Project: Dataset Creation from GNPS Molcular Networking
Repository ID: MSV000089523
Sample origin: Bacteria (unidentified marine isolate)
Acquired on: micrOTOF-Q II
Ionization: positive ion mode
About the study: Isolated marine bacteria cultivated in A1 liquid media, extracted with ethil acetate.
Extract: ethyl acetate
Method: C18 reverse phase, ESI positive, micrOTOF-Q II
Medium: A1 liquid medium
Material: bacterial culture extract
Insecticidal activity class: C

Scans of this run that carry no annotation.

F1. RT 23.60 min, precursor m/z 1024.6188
strong (>30%): 105.069 1024.615
medium (5-30%): 106.070 133.084 373.222
weak (<5%): 121.068 131.079 267.149 269.145 329.201 355.174 371.240 374.217 384.152 501.315 629.670 759.416 916.851 974.560 1007.593 1008.609 1009.596

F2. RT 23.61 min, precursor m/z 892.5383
strong (>30%): 105.073 272.033 330.194 355.141 373.312 373.689 434.302 457.250 495.270 497.347 510.332 517.879 529.183 557.273 561.231 604.518 700.371 703.075 770.272 845.536 876.538 877.510

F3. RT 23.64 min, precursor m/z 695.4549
strong (>30%): 695.453
medium (5-30%): 381.177
weak (<5%): 292.704 295.125 305.126 327.212 335.148 365.152 382.179 384.303 395.242 397.227 413.285 427.274 439.219 440.218 619.409 620.392 621.402 677.460 692.428 693.367

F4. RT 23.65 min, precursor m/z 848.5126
strong (>30%): 105.070 299.242 832.495 833.483
medium (5-30%): 271.079 275.245 291.244 355.253 359.185 399.257 422.320 457.355 528.300 532.336 567.809 610.335 640.245 663.911 692.670 729.438 831.615 834.647

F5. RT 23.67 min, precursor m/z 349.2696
strong (>30%): 96.046 105.060 135.089 163.099 171.174 229.854 283.083 287.102 288.050 290.182 300.783 301.289 307.178 309.107 316.160 319.242 330.116 330.255 331.321 333.152 335.276 347.263

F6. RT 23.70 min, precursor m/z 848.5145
strong (>30%): 105.068 832.486 833.501 848.512
medium (5-30%): 103.057 133.082 147.085 299.255 303.139 309.177 314.231 326.131 327.167 343.119 365.141 373.218 411.297 509.316 520.162 550.308 564.326 682.388

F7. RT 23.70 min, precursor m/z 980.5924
strong (>30%): 105.067 980.585
medium (5-30%): 104.053 106.071 120.086 131.096 133.083 270.166 302.138 313.172 338.090 351.765 373.219 374.212 402.166 412.157 491.306 504.391 691.409 810.220 845.534 964.566

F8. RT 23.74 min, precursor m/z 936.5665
strong (>30%): 105.071 106.074 691.391 921.550
medium (5-30%): 111.107 283.250 302.205 307.248 343.128 359.111 360.073 373.216 426.341 472.324 501.278 508.403 536.209 544.116 550.187 714.214 920.521 922.566

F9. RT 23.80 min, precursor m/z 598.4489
strong (>30%): 581.421 582.411
medium (5-30%): 107.076 109.092 123.084 133.084 293.292 299.116 307.245 311.289 331.232 351.245 353.207 371.217 506.349 517.361 529.341 565.372 566.281 584.297 596.258 596.453

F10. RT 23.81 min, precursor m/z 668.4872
strong (>30%): 307.262 335.141 371.223 633.460 668.492
medium (5-30%): 95.078 109.095 305.126 307.142 308.261 336.142 343.136 350.118 365.149 372.241 422.333 439.248 634.434 635.464 650.454 651.459 666.416

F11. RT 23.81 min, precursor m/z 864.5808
strong (>30%): 93.066 295.686 337.094 339.234 355.109 358.043 409.199 427.292 439.328 469.288 473.307 477.230 495.302 517.181 520.369 535.350 539.500 621.307 713.297 724.486 850.580 851.573

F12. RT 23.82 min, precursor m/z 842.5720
strong (>30%): 107.087 133.083 270.023 284.199 287.180 298.178 307.263 342.205 406.160 408.165 423.323 425.234 435.068 441.306 442.328 448.160 472.142 517.394 552.176 691.400 754.559 812.807

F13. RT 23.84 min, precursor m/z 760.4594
strong (>30%): 105.068 743.435 760.460
medium (5-30%): 373.212 601.516 639.368 744.443 745.432 757.464 758.495
weak (<5%): 106.075 121.061 131.091 133.088 147.077 313.175 417.242 441.266 602.508 640.369 746.447 747.477

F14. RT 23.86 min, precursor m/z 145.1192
strong (>30%): 112.016 113.029
medium (5-30%): 114.036 126.035
weak (<5%): 115.139

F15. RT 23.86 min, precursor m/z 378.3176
strong (>30%): 145.123 271.201 343.262 376.357
medium (5-30%): 91.056 95.083 100.029 105.078 119.078 121.086 124.021 130.069 272.267 283.290 294.103 323.156 330.244 332.335 341.255 344.251 350.109 363.300

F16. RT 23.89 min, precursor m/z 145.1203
strong (>30%): 112.022 113.032
medium (5-30%): 115.042
weak (<5%): 113.910

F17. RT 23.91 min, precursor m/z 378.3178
strong (>30%): 145.122 271.199 343.261
medium (5-30%): 105.069 107.086 119.084 272.207 289.228 325.245 344.264 361.300 376.348
weak (<5%): 98.092 103.048 109.102 128.063 133.086 146.138 273.208 296.239 316.325 342.282

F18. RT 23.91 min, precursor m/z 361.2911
strong (>30%): 105.033
medium (5-30%): 93.059 95.080 106.048 107.043 110.054 137.042 154.094 163.102 270.129 271.188 283.232 293.205 297.041 302.062 303.130 317.263 321.121 327.242 332.045 344.271 345.234

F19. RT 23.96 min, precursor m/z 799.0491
strong (>30%): 100.045 105.073 119.872 133.088 184.074 275.272 283.182 337.339 338.311 371.219 381.325 435.216 437.275 442.300 469.384 504.298 781.526 799.045
medium (5-30%): 340.215 382.343 582.911 782.038

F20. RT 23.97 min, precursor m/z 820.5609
strong (>30%): 96.088 109.106 131.066 133.082 317.694 365.149 388.122 496.444 679.409 773.401 820.549
medium (5-30%): 273.102 337.308 361.733 367.157 392.247 511.321 603.399 663.259 805.056 805.995 806.544

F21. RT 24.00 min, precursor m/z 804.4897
strong (>30%): 105.068 788.465 804.485
medium (5-30%): 106.074 373.218 374.211 683.400 684.399 787.459 789.466
weak (<5%): 103.052 104.063 121.065 147.077 269.149 309.184 328.182 365.152 366.163 371.240 417.239 685.409

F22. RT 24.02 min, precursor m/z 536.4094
strong (>30%): 307.261
medium (5-30%): 109.095 308.266 325.271 365.146 415.258 501.385 534.382
weak (<5%): 97.095 105.068 107.039 133.080 265.160 277.255 282.150 321.167 322.269 333.184 351.274 371.238 380.338 416.268

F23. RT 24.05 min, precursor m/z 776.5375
strong (>30%): 109.099 123.115 133.091 275.282 309.195 337.311 353.213 365.152 375.792 381.334 425.358 635.393 635.901 759.007 759.523 760.011 776.536
medium (5-30%): 121.096 137.142 307.177 366.153 413.239

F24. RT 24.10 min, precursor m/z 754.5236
strong (>30%): 109.103 275.274 365.146 387.128 388.130 737.008 737.503 752.513 754.519
medium (5-30%): 95.081 133.089 317.705 318.199 337.307 353.207 381.335 397.244 441.260 485.286 735.504 738.004 738.504

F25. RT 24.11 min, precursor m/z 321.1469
strong (>30%): 264.046 292.040 293.044 307.062
medium (5-30%): 108.040 131.075 266.031 269.214 274.097 279.193 285.183 291.234 292.127 301.220 307.920 308.278 319.144
weak (<5%): 291.785 292.275 317.287

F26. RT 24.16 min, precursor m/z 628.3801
strong (>30%): 105.071 507.290 611.356 612.364
medium (5-30%): 95.076 106.074 121.062 147.073 269.153 299.247 309.274 316.199 343.129 373.212 374.224 403.227 492.230 508.298 608.461 613.366 625.381 626.450

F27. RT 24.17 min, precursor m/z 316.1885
strong (>30%): 91.052 97.011 97.095 109.099 111.070 120.084 136.143 149.088 150.085 188.139 264.230 268.134 280.233 281.262 284.164 296.296 298.168 300.194 314.234 314.362
medium (5-30%): 46.978 287.018

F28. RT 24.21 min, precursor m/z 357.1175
strong (>30%): 105.035 267.262 355.264
medium (5-30%): 99.091 101.056 103.011 104.053 141.097 162.973 273.226 280.111 291.094 291.219 316.084 322.241 323.210 323.367 325.336 331.354 337.258 339.260 340.278

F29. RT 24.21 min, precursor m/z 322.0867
strong (>30%): 292.044 322.088
medium (5-30%): 264.046 265.046 293.042 294.056 307.066
weak (<5%): 83.094 93.050 110.074 113.100 118.071 120.090 263.806 270.117 279.132 285.219 290.751 305.107 308.077 320.122 320.214

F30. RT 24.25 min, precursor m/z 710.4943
strong (>30%): 691.462 692.969 693.478 708.487 710.490
medium (5-30%): 95.082 109.104 133.090 274.179 275.279 295.685 309.192 317.702 321.241 337.311 353.213 373.090 381.334 397.799 568.856 692.461 693.965

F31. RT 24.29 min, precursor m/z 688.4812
strong (>30%): 95.081 109.105 133.085 275.268 293.277 296.189 309.192 327.290 337.309 345.295 353.231 353.772 357.115 381.332 397.247 546.835 670.967 671.477
medium (5-30%): 265.166 317.698 358.132 485.297

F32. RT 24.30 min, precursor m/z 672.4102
strong (>30%): 105.068 335.138 551.319 655.372 672.412
medium (5-30%): 103.050 106.071 336.137 357.210 359.107 373.221 374.223 417.245 447.258 507.301 552.320 553.323 656.387 657.403
weak (<5%): 309.194 337.139 670.258

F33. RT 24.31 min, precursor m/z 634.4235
strong (>30%): 291.231 321.148
medium (5-30%): 105.070 119.083 133.089 279.169 283.166 292.215 300.185 309.189 316.181 335.262 338.099 343.218 362.185 385.208 441.318 453.331 496.381 529.324 602.425 632.374

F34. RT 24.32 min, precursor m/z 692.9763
strong (>30%): 95.083 107.080 254.141 275.277 334.241 335.137 337.312 343.256 354.237 357.123 658.380 691.466
medium (5-30%): 133.086 147.094 396.360 397.254 421.235 485.281 528.374 551.526 613.345 676.468

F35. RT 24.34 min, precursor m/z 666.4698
strong (>30%): 335.140 647.427 648.438 664.458
medium (5-30%): 95.082 109.102 133.078 275.265 277.214 283.175 295.700 321.240 327.190 336.141 337.303 371.228 381.337 523.453 535.310 649.443 651.300 663.276

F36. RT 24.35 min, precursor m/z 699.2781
strong (>30%): 335.137 365.148 699.280
medium (5-30%): 320.115 336.139 350.123 351.123 366.151
weak (<5%): 148.072 257.102 307.152 319.097 321.122 335.753 343.136 352.122 359.315 367.153 399.278 501.355 681.257 697.458

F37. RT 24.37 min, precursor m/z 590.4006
strong (>30%): 291.231 590.403
medium (5-30%): 105.068 133.083 277.106 277.202 293.232 297.218 305.243 343.261 353.224 379.185 388.221 397.263 398.310 441.261 462.159 470.277 540.404 556.341 572.407 575.379

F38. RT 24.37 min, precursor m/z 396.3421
strong (>30%): 91.047 98.094 98.977 105.067 107.086 110.100 111.114 132.094 155.077 251.191 252.175 281.219 299.150 308.121 347.234 352.355 353.363 363.129 377.337 379.185 381.281 394.292

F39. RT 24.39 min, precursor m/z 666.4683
strong (>30%): 95.081 109.099 133.086 265.161 309.191 353.212 647.438 648.950 649.453 664.463 666.469
medium (5-30%): 107.086 111.111 275.270 287.177 337.307 381.337 425.364 524.821 525.331 648.448 649.949

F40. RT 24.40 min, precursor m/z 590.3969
strong (>30%): 265.163 273.217 291.228 293.206 335.255
medium (5-30%): 105.061 107.069 121.059 133.087 146.058 252.149 255.153 267.206 278.115 303.258 330.740 356.113 401.205 461.301 572.377 573.397 588.318

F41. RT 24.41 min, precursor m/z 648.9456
strong (>30%): 316.191
medium (5-30%): 95.084 105.060 130.048 276.129 293.296 317.204 321.138 337.220 349.167 400.249 455.280 613.423 635.384 646.480 647.385
weak (<5%): 299.143 327.200 371.276 529.356 562.204 634.400

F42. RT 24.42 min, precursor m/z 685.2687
strong (>30%): 109.100 335.137 685.264
medium (5-30%): 95.082 130.067 133.083 265.170 275.286 283.172 303.106 309.180 336.140 337.298 339.725 381.334 397.234 425.366 546.841 547.333 668.247 670.943 671.479

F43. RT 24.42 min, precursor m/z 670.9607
strong (>30%): 105.063 109.100 254.140 276.152 309.185 335.135 337.306 345.144 359.097 425.330 655.382 668.463 669.429
medium (5-30%): 95.079 274.210 297.195 307.240 343.140 370.242 377.202 551.280 654.444

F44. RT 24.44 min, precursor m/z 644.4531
strong (>30%): 95.080 107.080 109.099 133.083 275.272 293.283 309.198 316.184 337.309 343.134 381.328 626.951 627.444 635.397
medium (5-30%): 265.158 283.176 295.692 345.134 353.207 354.226 397.243 441.276

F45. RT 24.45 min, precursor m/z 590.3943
strong (>30%): 291.237
medium (5-30%): 93.065 95.085 107.045 121.061 130.055 131.075 147.080 274.184 292.239 334.228 335.260 353.208 365.148 379.273 397.244 407.197 423.332 429.236 529.302 571.348 574.386

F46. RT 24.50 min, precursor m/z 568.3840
strong (>30%): 121.069 291.227 335.257
medium (5-30%): 91.049 93.066 95.083 105.065 113.065 119.080 133.084 273.214 279.152 289.207 292.224 297.176 309.193 327.196 353.214 371.213 397.234 535.325 565.454

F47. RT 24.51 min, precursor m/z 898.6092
strong (>30%): 297.239 310.069 331.214 377.152 401.314 411.372 525.322 539.386 553.077 556.230 586.404 601.279 602.476 603.338 682.053 699.177 711.280 746.294 805.529 874.359 883.649 884.495

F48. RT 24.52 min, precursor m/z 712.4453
strong (>30%): 371.312 372.317
medium (5-30%): 107.090 117.084 123.108 127.039 130.042 133.089 275.269 279.263 280.273 301.241 353.298 353.404 354.308 413.261 415.275 515.365 710.510
weak (<5%): 348.102 399.235 697.388

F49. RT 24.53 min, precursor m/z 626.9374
strong (>30%): 105.065 545.400 625.395
medium (5-30%): 109.107 133.084 283.160 307.258 316.102 327.186 333.186 353.214 425.349 440.310 516.289 547.320 595.397 608.501 609.447 610.375 611.401 612.360 624.469

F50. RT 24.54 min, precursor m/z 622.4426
strong (>30%): 95.084 109.103 133.087 265.163 275.275 293.285 309.183 321.159 337.303 353.218 381.339 397.241 591.353 603.405 604.407 620.436 622.442
medium (5-30%): 97.097 441.263 472.279 491.288 608.390

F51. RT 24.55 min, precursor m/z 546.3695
strong (>30%): 103.050 121.065 133.085 291.230 292.235 335.264 543.454 544.478
medium (5-30%): 91.045 265.167 317.240 328.191 333.238 336.287 397.271 403.257 415.248 441.285 451.320 473.276 476.297 529.298

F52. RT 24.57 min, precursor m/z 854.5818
strong (>30%): 123.113 131.071 133.092 291.226 343.172 353.209 369.354 415.236 449.368 479.097 493.105 494.137 511.362 513.291 520.241 599.359 648.475 745.417 792.294 838.585 839.565 854.582

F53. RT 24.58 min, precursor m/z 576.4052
strong (>30%): 447.253 559.380 576.410
medium (5-30%): 89.054 133.089 277.212 303.221 309.186 311.214 321.237 353.220 448.251 479.391 496.418 515.355 560.378
weak (<5%): 121.074 130.031 261.192 429.257 497.395 543.319

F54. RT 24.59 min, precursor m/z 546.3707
strong (>30%): 121.066 291.231 292.233 353.214
medium (5-30%): 91.052 103.053 105.064 118.070 119.094 133.083 273.223 283.185 289.232 335.251 336.265 359.217 397.240 403.213 441.261 503.300 527.366 544.435

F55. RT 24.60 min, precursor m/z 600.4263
strong (>30%): 95.081 109.103 133.086 275.284 293.283 309.194 327.199 337.321 353.212 354.218 381.337 564.354 591.362
medium (5-30%): 117.089 123.119 371.249 382.342 397.241 406.739 415.264 452.375 503.311

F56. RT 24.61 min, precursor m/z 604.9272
strong (>30%): 93.066 95.087 105.073 109.109 111.110 270.150 275.268 291.230 293.280 299.251 307.153 307.253 309.186 327.097 336.295 347.211 356.213 359.095 372.256 411.350 602.444 603.368

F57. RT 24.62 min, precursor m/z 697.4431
strong (>30%): 321.152 341.304 359.313 399.286 400.293
medium (5-30%): 95.079 109.101 127.045 133.079 316.191 318.201 322.145 323.145 335.130 349.123 360.311 362.181 363.184 681.448 682.487 695.414 697.437

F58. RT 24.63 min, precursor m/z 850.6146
strong (>30%): 131.065 257.149 265.244 285.007 293.196 316.141 323.201 333.190 335.257 343.132 360.022 361.114 395.200 401.173 420.324 441.203 491.311 531.269 833.586 834.601 836.433 837.543

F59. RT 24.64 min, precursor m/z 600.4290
strong (>30%): 95.082 109.099 123.114 133.087 275.271 283.171 309.189 337.309 353.215 381.336 397.243 591.368
medium (5-30%): 89.054 97.098 107.084 111.117 265.161 327.204 441.265 450.280 458.791 459.291

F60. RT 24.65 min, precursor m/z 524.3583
strong (>30%): 121.063 291.231
medium (5-30%): 91.048 105.067 107.078 119.082 133.086 273.234 283.164 289.223 292.232 297.158 299.191 327.203 335.260 353.218 385.204 397.239 476.309 495.242 503.307 505.325

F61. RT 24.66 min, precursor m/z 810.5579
strong (>30%): 794.521 810.553
medium (5-30%): 291.244 793.516 795.540
weak (<5%): 107.050 119.043 273.224 307.205 355.257 367.242 368.160 397.242 408.314 422.173 432.200 435.331 485.290 554.307 659.398 674.499 776.470

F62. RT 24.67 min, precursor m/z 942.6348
strong (>30%): 109.107 117.089 270.028 293.276 316.194 319.055 323.188 330.238 369.098 375.064 385.190 429.264 501.165 543.312 553.296 638.336 927.547 928.521
medium (5-30%): 356.257 373.077 512.412 781.403

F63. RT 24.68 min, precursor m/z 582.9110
strong (>30%): 105.071 107.086 133.081 501.372 565.512 580.468
medium (5-30%): 109.090 284.184 290.095 331.212 338.323 367.181 397.224 411.364 419.224 459.285 502.361 551.357 564.395 567.458 580.327 581.321
